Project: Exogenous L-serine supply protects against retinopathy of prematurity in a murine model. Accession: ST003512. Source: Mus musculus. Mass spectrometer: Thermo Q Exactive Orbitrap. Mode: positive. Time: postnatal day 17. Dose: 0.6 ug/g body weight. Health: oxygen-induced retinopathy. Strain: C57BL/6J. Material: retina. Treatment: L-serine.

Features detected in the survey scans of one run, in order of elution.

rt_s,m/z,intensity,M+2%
604,204.1763,5.1e4,-
604,118.1100,4.7e4,-
604,207.0603,4.1e4,-
604,178.0703,4.0e4,-
604,301.0337,3.4e4,-
604,235.0915,3.3e4,-
604,174.0190,3.0e4,-
604,199.0081,3.0e4,-
604,292.9713,2.9e4,-
604,208.0628,2.8e4,-
604,400.1313,2.7e4,-
604,324.8444,2.7e4,-
604,190.0604,2.6e4,-
604,98.0603,2.5e4,-
604,231.0966,2.3e4,-
604,395.0774,2.1e4,-
605,130.0592,2.2e5,9
605,103.9554,1.5e5,-
605,199.0205,1.4e5,-
605,144.0651,1.4e5,-
605,326.0946,1.0e5,-
605,304.1128,9.7e4,-
605,319.0444,9.3e4,-
605,287.0355,3.5e4,-
605,194.0651,3.3e4,-
605,335.0185,3.2e4,-
605,255.0156,2.8e4,-
605,113.0234,2.5e4,-
605,237.0052,2.5e4,-
605,111.0078,2.1e4,-
606,176.0911,9.3e4,-
606,146.1535,2.3e4,-
606,121.0283,2.2e4,-
608,330.0574,9.6e4,-
608,131.0831,6.7e4,-
608,144.9498,5.5e4,-
608,82.0656,3.5e4,-
608,228.0969,2.3e4,-
609,218.1127,7.8e4,-
609,221.0023,5.2e4,-
609,112.0758,4.9e4,-
609,270.1185,3.2e4,-
609,242.1126,2.2e4,-
610,178.1067,1.2e5,-
610,104.0519,9.4e4,-
610,104.0905,8.0e4,-
610,218.1378,6.9e4,-
610,386.0249,4.7e4,-
610,392.0328,3.2e4,-
612,371.1117,7.8e4,-
612,468.0935,6.1e4,-
612,349.0660,6.0e4,-
612,448.0281,4.7e4,-
612,298.1136,4.0e4,-
612,89.0349,3.4e4,-
612,450.0826,3.4e4,-
612,166.0717,3.0e4,-
612,120.0655,2.4e4,-
613,174.0326,7.1e4,-
613,255.0576,5.8e4,-
613,695.1320,3.2e4,-
613,233.0622,2.6e4,-
614,156.0762,9.5e4,-
614,121.0317,5.0e4,-
614,134.0445,4.0e4,-
614,233.0758,3.2e4,-
614,226.0370,3.2e4,-
614,285.0682,3.2e4,-
614,143.0811,2.9e4,-
614,257.5883,2.3e4,-
615,311.1225,2.0e5,-
615,271.0349,1.2e5,-
615,104.0897,1.1e5,-
615,230.1126,7.7e4,-
615,203.0477,6.6e4,-
615,287.0087,4.4e4,-
615,187.1070,3.7e4,-
615,262.1024,2.7e4,-
617,180.0682,1.6e5,-
617,202.0702,3.9e4,-
617,170.0418,2.6e4,-
617,235.1279,2.2e4,-
618,172.0598,1.7e5,-
618,228.0258,7.6e4,-
619,203.0518,1.7e5,-
619,218.0208,2.2e4,-
621,196.0388,1.7e5,-
621,100.0218,1.6e5,-
621,214.0136,1.6e5,-
621,150.0337,6.9e4,-
621,265.0843,4.5e4,-
621,208.0630,2.3e4,-
622,121.9661,1.7e5,-
622,204.0859,1.6e5,-
622,103.9554,1.3e5,-
622,229.0494,1.1e5,-
622,290.1335,8.6e4,-
622,275.1589,4.8e4,-
622,126.0548,4.3e4,-
622,165.0875,3.1e4,-
